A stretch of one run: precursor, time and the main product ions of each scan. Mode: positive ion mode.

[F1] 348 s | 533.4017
strong (>30%): 135.120 153.132 163.153 171.143 181.162 199.173
medium (5-30%): 81.072 83.088 95.089 97.101 107.089 111.117 125.102 136.121 143.110 154.137 164.155 182.168

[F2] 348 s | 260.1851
strong (>30%): 175.067
medium (5-30%): 146.057 147.072 168.188 176.082 186.092 188.071 200.084 203.098 245.180 258.152

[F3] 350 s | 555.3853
strong (>30%): 211.135 239.174 357.194 409.294
medium (5-30%): 169.048 187.058 212.132 240.170 264.049 290.058 298.180 313.090 329.117 340.215 358.194 385.218 386.223 532.439

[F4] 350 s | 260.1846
strong (>30%): 175.068
medium (5-30%): 147.062 172.074 176.077 186.054 198.096 243.063 258.147

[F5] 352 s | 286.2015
strong (>30%): 175.069 186.062
medium (5-30%): 83.088 146.069 159.073 163.061 176.074 187.065 188.076 189.072 197.084 198.096 199.084 200.080 201.086 202.095 268.182 284.204

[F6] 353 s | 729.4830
strong (>30%): 315.110 333.118 437.318 438.340 531.280 583.376
medium (5-30%): 169.047 274.129 316.145 385.230 389.098 400.968 432.082 503.228 584.387 589.521 590.542 685.446

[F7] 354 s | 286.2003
strong (>30%): 174.058 175.067 186.058
medium (5-30%): 146.066 159.075 162.054 172.074 176.076 187.076 188.075 200.076 201.084 202.082 214.090 267.084 284.336

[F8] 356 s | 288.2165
strong (>30%): 175.065 186.058 188.072 286.186
medium (5-30%): 146.063 159.068 174.047 176.071 179.072 184.080 187.056 189.082 200.111 201.080 214.089 214.957 215.098 270.186

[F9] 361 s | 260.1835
strong (>30%): 146.065 147.064 159.069 175.067 176.065 186.063 188.077 258.152

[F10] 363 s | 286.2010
strong (>30%): 146.061 147.074 159.066 175.071 184.077 186.056 187.063 188.070 189.080
medium (5-30%): 130.077 144.050 156.080 175.001 176.079 192.069 198.096 237.118 270.196

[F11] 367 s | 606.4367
strong (>30%): 89.065 102.075 117.113 177.124 202.081 203.098 325.304 338.759 348.424 351.190 377.219 407.208 421.239 455.362 486.356 535.223 603.405

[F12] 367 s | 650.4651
strong (>30%): 97.107 144.075 177.115 221.132 289.169 333.198 378.210 387.188 421.245 429.277 486.370 581.254 606.385 628.416 637.283

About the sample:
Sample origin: Pseudomonas aeruginosa
Instrument: microTOF LC
Genotype: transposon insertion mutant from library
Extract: ethyl acetate/methanol
Strain: PA14
Study: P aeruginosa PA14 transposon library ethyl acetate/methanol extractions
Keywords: proteomics
